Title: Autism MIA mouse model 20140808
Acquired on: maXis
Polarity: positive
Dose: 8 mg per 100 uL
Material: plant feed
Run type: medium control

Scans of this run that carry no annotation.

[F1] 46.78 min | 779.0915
-----
118.1196:38
145.9949:43
184.0732:89
216.9267:43
226.9525:58
232.9044:38
273.2546:40
274.0607:38
286.9884:41
295.9971:41
371.1619:100
393.2750:47
439.1518:82
463.3122:58
490.2331:43
495.2357:46
504.3687:43
507.1351:65
597.5001:55
643.1121:68
647.5548:47
709.4993:43
711.0946:44
711.8217:53
746.5578:51
776.0425:42
777.4072:44
777.5704:61
-----

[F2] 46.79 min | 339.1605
-----
91.9428:2
134.0969:15
135.0012:11
142.9399:15
165.9302:14
178.0893:10
244.7512:18
277.7737:14
339.1569:100
-----

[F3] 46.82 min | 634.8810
-----
60.0713:23
102.8985:16
137.0959:17
140.9606:21
158.9631:85
185.0867:17
198.9755:18
226.8025:15
226.9493:100
230.1968:18
233.9539:15
252.9078:19
300.9751:15
326.2059:17
356.1885:15
362.9240:52
363.9386:31
371.1725:18
430.9118:80
431.9193:29
443.1883:15
464.3282:17
566.9017:20
567.8843:15
598.9040:19
609.7465:21
631.4536:27
632.4352:23
-----

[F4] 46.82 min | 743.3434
-----
144.8575:27
149.1402:38
174.9392:29
181.0795:29
226.9524:77
252.7370:35
275.0352:27
283.0253:26
286.9906:100
287.9903:44
299.2007:30
304.9944:33
340.1937:29
371.1654:28
395.3194:26
433.2282:30
465.2432:47
490.3419:27
498.8979:43
611.1074:29
652.5852:27
671.4683:27
677.2790:33
717.8282:37
739.5397:65
739.6912:31
741.4974:30
741.6723:27
-----

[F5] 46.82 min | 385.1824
-----
188.0451:25
286.0952:27
300.1028:27
317.9180:26
344.1377:15
347.2996:20
383.1632:17
383.2695:23
383.4163:16
385.1772:100
-----

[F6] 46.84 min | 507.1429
-----
139.0332:16
166.1169:12
217.1984:15
219.1108:15
226.9582:15
226.9822:12
227.9511:14
242.9276:16
245.2145:13
335.9916:13
369.0844:15
371.1611:89
372.1638:30
373.1843:16
389.1725:14
390.9144:14
393.9956:15
438.2361:20
439.1480:100
440.1352:15
440.1642:17
465.3529:13
481.3415:14
503.8310:18
504.3600:21
504.4696:17
505.2590:14
505.3113:14
-----

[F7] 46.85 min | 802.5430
-----
124.9419:21
184.0754:38
184.9756:18
185.9860:21
226.9509:26
265.9580:19
277.2562:22
286.9959:32
326.2202:24
373.1651:18
413.2583:29
430.9192:31
434.9156:20
517.1775:19
566.8779:30
599.2883:18
619.4670:22
720.2599:18
736.3409:19
736.5212:100
737.5244:21
781.5402:42
793.4901:19
799.2713:21
799.5565:20
799.6762:32
800.4715:21
800.9929:23
-----

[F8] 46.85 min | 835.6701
-----
158.9604:22
214.9560:17
226.9511:100
286.9888:14
294.9434:18
362.9247:47
403.2759:14
426.1666:20
430.9100:21
469.9120:15
566.8879:33
580.3586:14
634.8716:24
652.5808:25
653.6052:25
654.5527:15
702.8552:41
757.9342:14
760.5319:17
760.8007:15
768.5051:16
770.8361:36
771.3737:14
774.4281:14
811.5481:15
833.3291:14
833.6039:20
835.6608:71
-----

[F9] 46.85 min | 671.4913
-----
111.0054:25
156.1380:21
158.9598:23
184.0807:27
226.9512:69
229.1207:20
270.0207:23
333.9349:28
362.9228:26
370.1934:23
396.9066:21
403.1481:22
430.9179:30
467.1997:23
471.3402:23
560.3383:21
603.1410:21
603.2973:22
605.3167:21
632.5696:28
634.5371:25
636.3771:25
640.4578:23
652.4376:23
668.4589:22
669.3464:20
669.4625:100
671.4837:85
-----

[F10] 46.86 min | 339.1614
-----
116.1025:39
135.0081:76
142.9355:61
203.0391:73
277.2036:12
300.1444:51
311.2090:70
337.1195:39
337.2416:100
-----

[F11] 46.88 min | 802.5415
-----
95.0815:29
120.9702:31
146.9818:39
155.8476:31
184.0741:76
185.0706:28
207.1378:30
226.9510:74
286.9918:54
325.2070:36
329.2380:28
367.7793:35
373.2002:32
398.9505:31
430.9112:60
448.3159:31
464.2216:28
597.5046:29
621.4756:49
669.1364:34
735.8239:32
736.5253:100
737.5184:35
799.3538:39
800.0430:35
800.4893:46
800.5887:29
802.5307:79
-----

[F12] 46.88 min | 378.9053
-----
106.9497:36
142.9371:38
174.9488:45
177.0479:34
183.9117:18
226.9465:24
242.9310:52
245.2336:27
307.1801:29
309.9822:22
311.1318:38
335.0048:22
339.1539:100
340.1596:33
341.1632:27
357.1580:22
361.2026:18
377.1877:30
377.2704:33
377.2996:52
377.3459:18
-----

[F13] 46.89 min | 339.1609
-----
66.0221:23
112.1064:45
142.9345:100
172.9930:63
209.2531:47
268.9576:67
327.2995:78
337.1002:93
337.2038:60
337.2367:26
337.3244:44
-----

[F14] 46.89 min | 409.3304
-----
97.0995:11
124.9978:21
126.0362:16
137.1590:12
160.9491:16
173.9229:10
176.1570:10
184.0742:14
228.9918:10
245.8633:16
339.1569:36
339.4024:15
340.1586:22
341.1452:10
342.1562:9
342.8224:6
343.1207:14
343.3455:14
371.1611:100
371.3202:9
372.1699:43
396.2461:9
406.2769:18
407.1364:10
407.2848:46
407.3411:18
407.3772:9
409.3317:41
-----

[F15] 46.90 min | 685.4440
-----
133.0808:33
158.9669:29
174.9395:27
208.0378:35
226.9488:46
290.9607:28
305.7285:27
339.1533:32
339.1899:28
354.2961:34
371.1569:26
372.1650:37
430.9100:42
475.1229:26
542.8046:30
556.8328:30
596.6245:38
615.4225:28
618.3947:32
620.4231:29
620.4514:39
622.4620:30
645.5532:32
649.3742:27
652.8303:32
682.1027:29
682.2897:32
685.4499:100
-----

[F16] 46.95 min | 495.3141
-----
90.9878:17
126.9129:14
134.0368:13
158.9646:37
158.9893:13
226.9509:100
227.9573:12
234.1702:10
247.9100:10
271.1472:10
275.1608:14
294.9386:16
295.9484:9
357.1414:14
358.1471:13
362.0913:10
362.9237:41
373.2731:11
422.8805:10
426.3067:11
427.3217:11
429.0090:14
429.1573:13
430.2912:13
430.9212:9
453.1604:11
453.3412:10
471.3882:16
-----

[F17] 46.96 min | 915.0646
-----
219.2144:18
220.9641:18
226.9528:39
226.9797:19
227.9600:21
283.0187:19
286.9898:20
310.9059:24
362.9201:27
367.9055:22
371.1580:67
393.1994:21
420.8588:23
430.9171:18
439.1468:100
507.1352:35
514.8654:34
592.8605:22
640.4139:21
702.8689:18
745.3181:20
779.1056:62
780.0864:20
806.8935:19
838.8308:37
848.5248:22
911.5626:27
912.7728:21
-----

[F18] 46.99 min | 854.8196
-----
158.9617:45
185.0413:29
226.9548:69
242.9266:54
243.9402:26
287.0323:30
288.0069:25
302.9670:25
310.9127:25
362.9305:38
371.1520:36
371.1828:26
430.9182:100
445.9492:25
446.9039:30
449.8977:28
463.3192:41
500.4007:27
514.8617:26
557.2937:29
583.8997:28
599.2906:25
718.8397:42
725.0908:26
731.9570:26
733.6315:26
810.1410:25
852.5550:27
-----

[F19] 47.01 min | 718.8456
-----
118.1435:21
158.9798:21
226.9513:38
242.9270:100
243.9331:25
244.9340:31
282.2809:22
310.9074:21
371.1541:34
372.1675:28
422.1176:22
430.9153:21
461.3269:51
475.1414:20
507.1359:20
514.8789:24
582.8630:28
583.8577:21
647.5632:61
648.4179:24
648.4550:22
648.5660:52
649.4620:25
697.5565:21
715.4408:25
715.5280:22
716.4189:26
716.9738:22
-----

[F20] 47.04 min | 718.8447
-----
70.0394:25
87.9069:24
158.9644:40
161.8793:24
174.9372:24
176.9581:24
226.9510:71
242.9252:100
277.3268:29
283.0182:87
301.2038:24
311.9419:25
315.1943:34
371.1620:51
376.9761:29
397.2745:40
430.9170:41
446.8953:41
447.9093:45
461.3244:39
641.7949:28
647.5546:68
648.4471:24
648.5609:50
672.3265:31
716.4265:26
716.5043:27
716.5516:42
-----

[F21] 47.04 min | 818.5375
-----
146.9798:40
184.0764:93
198.9790:41
226.9548:91
258.8965:39
283.0230:38
300.9003:38
317.2138:38
353.2492:39
362.9266:47
429.2277:64
430.9139:100
431.3162:38
443.2191:42
463.2299:47
590.9114:39
614.3022:66
634.9906:46
635.4641:79
637.4764:48
638.8808:40
687.4979:42
703.8578:40
749.9311:40
761.4622:57
815.4791:40
816.7383:44
818.5284:61
-----

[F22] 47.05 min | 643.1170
-----
158.9651:17
160.0370:12
170.9623:11
177.1669:10
198.9619:10
226.9523:32
242.9274:12
307.1455:12
371.1629:100
372.1646:14
373.1662:25
374.2579:13
389.1724:17
439.1521:21
440.1587:16
442.3228:10
443.2034:11
507.1394:53
508.1316:21
509.1339:11
529.4908:11
549.3114:12
578.3876:9
614.0005:10
640.4328:9
640.9476:20
641.4316:18
641.4679:18
-----

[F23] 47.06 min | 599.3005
-----
143.0846:21
158.9657:78
174.9316:25
188.9575:24
226.9522:100
227.9576:32
243.2630:23
269.0197:53
281.1185:25
285.0102:29
311.2935:23
314.8867:29
362.9228:27
394.8774:27
430.9114:38
461.1887:23
467.0890:32
467.1707:22
498.9021:31
535.1166:21
545.1101:25
563.3521:39
595.4542:21
596.2990:28
596.4274:22
596.4593:24
597.5722:23
599.2963:69
-----

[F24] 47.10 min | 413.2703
-----
214.0158:5
230.1311:3
232.8425:5
279.2743:5
295.2480:3
301.1435:4
302.1436:3
311.7923:3
328.8417:3
329.2457:4
336.8682:4
355.9868:4
362.1488:5
367.3681:6
368.8105:4
370.9488:3
371.1212:4
371.1624:29
372.1766:3
373.1240:4
373.1489:3
377.7331:3
395.3482:3
407.3615:4
409.6649:3
411.0388:4
411.3188:3
413.2672:100
-----

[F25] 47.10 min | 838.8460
-----
158.9641:26
184.0782:11
226.9513:100
228.9603:9
265.9578:9
283.0395:9
294.9382:21
337.2772:8
350.3466:9
362.9252:12
413.2506:12
430.9146:12
430.9607:8
448.2891:12
498.9048:12
555.1074:8
566.8820:17
634.8901:12
653.6140:8
655.4941:11
655.6194:11
658.4839:8
702.8563:26
703.8752:11
770.8658:9
835.6661:16
836.5096:8
836.6900:10
-----

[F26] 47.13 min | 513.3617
-----
93.0678:19
123.0907:23
149.0168:24
174.9380:27
179.9098:21
188.1058:26
203.1303:18
226.9491:34
234.1526:14
242.9235:100
243.9508:15
244.9191:21
294.9475:21
310.9162:16
311.9330:14
324.2952:17
331.0385:32
377.2697:16
378.8995:25
379.2967:23
380.1106:17
443.2903:16
444.8159:24
470.3365:15
511.3257:20
511.3611:14
511.4061:29
511.8051:21
-----

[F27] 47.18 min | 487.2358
-----
81.8823:56
107.0044:31
142.9374:38
145.9589:47
185.0251:52
230.9255:30
319.2256:26
353.1857:26
353.2604:42
355.1246:20
355.1845:38
371.1560:28
378.3096:30
383.1646:37
407.2776:44
409.3192:34
417.1425:30
449.1682:37
467.3564:17
469.3235:48
484.3891:18
485.3649:92
485.3723:31
487.2303:100
-----

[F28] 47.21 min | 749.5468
-----
90.9824:26
172.9019:39
174.9389:25
191.0745:30
226.9509:26
239.0845:24
258.9031:54
268.9810:32
283.0165:34
286.9926:24
339.1562:25
342.9557:27
407.1509:25
441.2411:26
446.9023:31
465.3637:27
469.9228:30
522.4037:29
565.1203:25
633.3031:24
701.8177:25
712.9795:24
714.9777:33
745.3492:25
747.5220:29
747.5696:38
747.6372:27
749.5367:100
-----

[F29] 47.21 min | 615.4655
-----
180.9197:22
197.9704:20
226.9580:43
312.8859:23
342.8084:20
347.2010:18
365.3471:26
371.1598:26
378.7471:41
392.8573:19
406.8920:23
409.2751:37
420.8476:21
429.2330:23
439.1504:22
445.2778:30
479.1775:25
498.9077:19
507.1513:21
521.1543:20
559.4796:21
573.5677:23
612.5784:21
613.3565:23
613.4564:100
613.5534:22
613.5858:30
615.4647:94
-----

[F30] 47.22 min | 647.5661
-----
78.0655:61
106.9481:55
158.9659:51
188.0349:62
194.8763:48
222.9113:63
226.9530:84
233.2496:51
242.9252:88
246.9066:53
365.1988:73
378.9030:97
409.1382:49
430.9200:100
444.9168:51
446.8916:60
508.1379:55
509.0970:58
523.1130:53
578.3959:53
579.1495:52
581.4182:57
621.0597:55
624.0770:60
628.7563:57
645.4619:87
645.4955:70
645.5769:63
-----

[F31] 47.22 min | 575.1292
-----
55.9590:15
205.0911:15
213.7775:24
265.0420:40
267.0501:18
299.1916:31
313.2694:23
354.4016:23
371.1632:91
372.1659:53
379.9052:20
420.8924:23
439.1480:100
439.3796:25
440.1381:21
440.1550:18
507.1331:61
507.1915:18
508.1487:17
511.2893:16
511.3343:17
532.5030:18
532.9804:16
539.3682:24
539.8056:17
540.3710:18
571.4404:17
573.4520:16
-----

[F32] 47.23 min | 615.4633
-----
158.9630:60
196.1054:40
226.9442:43
242.9268:53
310.9223:45
336.2957:39
337.2374:41
340.1950:47
345.1581:45
355.1809:44
372.1646:47
386.8488:39
439.3546:42
482.9814:41
507.1570:38
514.8665:40
535.1638:46
582.3753:53
583.3885:54
593.4478:40
595.2371:42
611.7515:52
611.8955:41
612.4075:67
612.5881:42
613.3465:37
613.4413:41
615.4679:100
-----

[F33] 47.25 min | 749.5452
-----
173.8023:21
182.9932:26
218.8847:29
226.9458:34
242.9205:37
283.0159:35
294.9334:23
298.9088:22
308.9678:21
329.2419:21
339.1733:23
362.9234:22
376.9446:22
399.1973:23
408.1926:22
413.2647:26
414.8580:23
423.2247:21
430.9127:25
437.3341:23
451.2987:21
566.8889:24
611.1013:21
682.3314:24
689.8594:22
746.5162:42
747.3861:36
749.5406:100
-----

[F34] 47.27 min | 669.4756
-----
158.9604:38
190.9201:19
226.9487:39
271.9078:18
279.1510:19
294.9333:20
338.9664:19
352.8337:22
362.9185:20
363.9310:20
371.1591:21
380.0323:26
420.1246:19
430.9272:21
446.8806:18
453.2781:20
535.1809:25
548.0953:18
587.0776:23
589.3690:19
601.4404:31
602.3463:24
611.3124:19
617.7615:19
643.1094:27
666.4926:18
667.4581:19
669.4661:100
-----

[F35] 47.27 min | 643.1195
-----
135.0058:19
175.0263:23
226.9547:30
228.0206:20
279.1277:23
369.1807:19
371.1616:100
381.0566:17
385.1910:21
389.1790:16
425.1990:16
430.9328:16
435.9126:16
439.1444:16
487.2426:17
507.1350:48
508.1406:34
511.1892:17
559.4122:19
567.0732:21
575.1059:18
624.4831:16
625.4178:16
628.6152:23
640.4138:16
640.9424:23
641.4642:31
641.5490:18
-----

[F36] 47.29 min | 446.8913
-----
107.9651:27
158.9618:26
174.9337:36
176.9445:26
187.0376:34
217.0406:26
222.9049:30
226.9489:53
231.1609:31
242.9292:100
243.9240:36
259.8923:34
287.1160:36
341.3067:23
362.9248:26
369.1501:31
369.1845:38
378.8916:31
378.9203:24
381.1964:28
411.6878:27
418.3246:43
418.9025:27
424.1949:27
444.2616:30
444.2909:39
445.2883:32
445.3145:52
-----

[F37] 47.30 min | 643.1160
-----
151.0410:21
158.9167:20
203.0307:20
226.9474:31
227.9545:24
363.2563:21
371.1600:100
372.1606:37
439.1491:53
440.1502:34
444.8822:23
488.8377:20
503.4214:23
507.1382:59
508.1383:24
508.1456:29
528.8364:35
550.7714:22
568.8413:20
574.3832:26
576.2101:20
577.6797:24
594.8088:23
606.3866:21
623.4448:21
640.4392:27
640.9727:27
641.4915:23
-----

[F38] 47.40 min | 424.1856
-----
128.9106:73
151.1614:62
184.0711:86
215.0004:61
226.9799:60
233.0519:60
255.0131:65
278.8656:98
279.9095:60
289.8628:60
295.1914:95
306.1218:61
316.9757:60
327.9442:64
338.0995:64
346.3560:71
365.4303:63
372.8436:67
375.9724:63
380.0831:63
381.8378:64
381.8689:79
383.1532:72
383.3706:64
389.8428:62
390.0392:62
393.1603:64
401.1694:100
-----

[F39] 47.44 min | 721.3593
-----
120.9617:29
175.1476:33
265.0041:46
283.0190:33
341.2373:49
341.3156:26
371.3626:26
381.0376:30
439.3392:29
461.3274:81
483.9911:27
495.2221:33
521.2761:27
532.1353:26
535.0987:36
541.6010:30
558.7404:32
566.8040:27
578.7564:26
629.1896:28
635.1655:27
641.7541:26
657.1577:26
668.4843:30
677.1463:28
693.3277:26
701.6797:27
721.3536:100
-----

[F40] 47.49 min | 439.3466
-----
168.0686:32
232.8149:34
282.8852:54
301.8319:31
326.8713:33
336.8422:31
342.8488:41
348.8326:49
350.8808:56
360.8520:69
361.8759:36
368.8848:33
369.1883:32
371.0441:34
375.1972:34
378.8710:45
387.8264:36
388.1359:35
393.0100:32
395.3002:33
396.8784:75
397.8731:46
407.6541:34
411.8532:38
413.9832:37
414.8919:100
420.4100:32
428.8528:39
-----

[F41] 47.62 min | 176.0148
-----
106.9907:100
111.9653:37
113.9481:57
120.9462:30
124.9977:46
125.9847:52
130.0125:35
132.9958:28
134.9377:50
134.9919:50
136.9402:31
138.9625:74
140.9537:35
141.9685:28
143.9969:40
145.9273:28
153.0446:45
156.9622:44
156.9674:29
157.1439:13
158.0043:38
158.9686:44
160.1451:8
161.9523:9
169.1067:35
173.9963:33
174.1327:37
176.0116:44
-----

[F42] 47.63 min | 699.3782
-----
109.0985:25
243.0396:34
247.0028:24
320.1992:25
428.8609:25
432.0466:25
433.1097:25
439.3390:100
439.3957:26
440.3335:29
441.3344:28
501.7846:24
508.8218:25
514.7657:28
532.6116:32
574.9864:37
575.0388:25
584.8723:25
587.4340:25
593.6109:25
595.7693:31
601.2384:25
605.6944:33
628.2111:28
675.3194:26
680.8041:23
685.7692:30
692.8500:25
-----

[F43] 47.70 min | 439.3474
-----
91.0524:45
295.0769:43
313.2055:46
342.8431:91
343.8491:47
350.8769:100
351.8725:45
352.8918:43
360.8685:53
362.8605:51
368.8799:57
370.8949:44
378.8699:80
380.8632:78
381.4179:43
386.4648:50
388.1322:90
394.1901:44
396.8803:98
396.9197:69
397.3634:44
397.8763:43
398.9430:61
403.3408:49
406.8475:43
414.8901:80
416.8952:52
419.3384:50
-----

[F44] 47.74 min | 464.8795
-----
109.0280:56
135.0637:66
136.9279:100
162.9716:65
186.0815:55
190.0144:53
246.1161:61
246.9968:53
265.9846:57
291.1237:51
298.8953:54
330.1195:51
331.8093:63
335.0061:59
353.8433:56
358.8067:53
359.8901:52
370.3933:59
375.8642:54
384.1613:61
397.3159:51
401.1692:83
410.8359:54
413.8337:60
428.8778:75
442.1974:66
453.7189:60
463.2713:75
-----

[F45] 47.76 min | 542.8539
-----
259.0082:37
292.0338:33
321.1113:34
368.8878:29
382.9850:35
401.1548:34
406.9960:28
412.1482:30
417.2638:29
446.8671:40
465.8611:30
475.0797:30
477.7582:34
479.8211:30
483.4746:31
484.1264:30
493.4088:34
493.4706:34
498.4935:100
498.9908:58
504.5468:34
507.5043:51
507.8000:34
508.0033:47
509.5045:32
510.0022:58
510.1349:31
526.8352:29
-----

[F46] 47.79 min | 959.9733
-----
105.1117:22
120.0817:16
150.0577:25
176.9791:15
181.8651:26
223.1071:17
233.1583:16
341.3035:17
364.9096:21
381.2862:13
397.1656:22
573.1909:16
617.0902:13
647.3795:13
768.6299:13
789.9838:17
839.7307:17
847.5643:15
849.3022:17
863.5685:13
865.1591:17
869.7693:22
875.6155:14
884.6257:21
934.0604:29
943.1824:19
956.9023:15
959.9740:100
-----

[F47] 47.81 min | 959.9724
-----
257.1231:15
341.3069:9
354.1801:9
364.2714:10
374.1041:12
421.1814:8
437.2552:13
464.1665:10
488.1610:9
552.9630:10
632.4513:10
737.4442:10
755.2828:9
767.6096:11
801.4116:9
806.0861:8
823.3557:11
844.1103:11
849.2437:9
858.6478:9
864.4332:9
876.0563:10
882.0949:11
894.9006:10
916.1474:11
916.4364:9
948.6259:12
959.9617:100
-----

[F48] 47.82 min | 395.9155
-----
136.9332:39
207.0780:39
230.9398:42
238.0273:44
240.2141:40
285.1077:44
293.8449:54
298.9950:48
303.1744:39
319.8687:78
336.2222:47
336.8918:81
344.8768:42
351.3896:52
354.8856:100
355.4052:50
355.8815:66
358.3773:47
360.8909:45
361.9859:42
362.3682:50
363.0690:45
368.8921:54
369.2994:43
369.8959:49
372.9075:59
374.3465:47
376.3618:53
-----

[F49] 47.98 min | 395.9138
-----
161.0022:28
268.9284:33
281.0020:31
297.8589:28
301.9048:28
311.2060:35
318.8814:28
330.9079:35
334.8852:33
338.8972:29
342.9847:30
344.0205:33
347.3449:35
350.8679:34
354.8882:39
355.0942:28
355.8833:28
356.8798:27
360.3796:30
361.1918:30
367.2308:29
368.8678:60
369.8815:27
375.1591:31
375.8590:34
375.9646:27
377.9050:100
395.9146:47
-----

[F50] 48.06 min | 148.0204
-----
88.9505:39
89.0124:11
89.9041:30
105.8900:27
105.9514:35
106.0907:12
116.9292:75
118.9813:32
123.9660:27
130.0092:100
131.9978:37
133.9841:56
146.0308:49
146.1174:35
148.0204:32
-----

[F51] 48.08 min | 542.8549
-----
314.8478:39
315.8333:15
341.9575:16
368.1344:18
371.3124:21
373.8078:17
392.8334:27
414.8011:30
446.8657:22
448.7796:15
448.8254:15
464.8669:28
480.4797:30
481.4953:15
482.4812:16
482.8837:23
493.8283:17
494.3146:17
496.0983:17
498.4900:100
498.9806:28
504.3947:17
507.5089:50
507.9989:15
509.0510:18
509.9873:33
521.1348:17
521.8052:15
-----
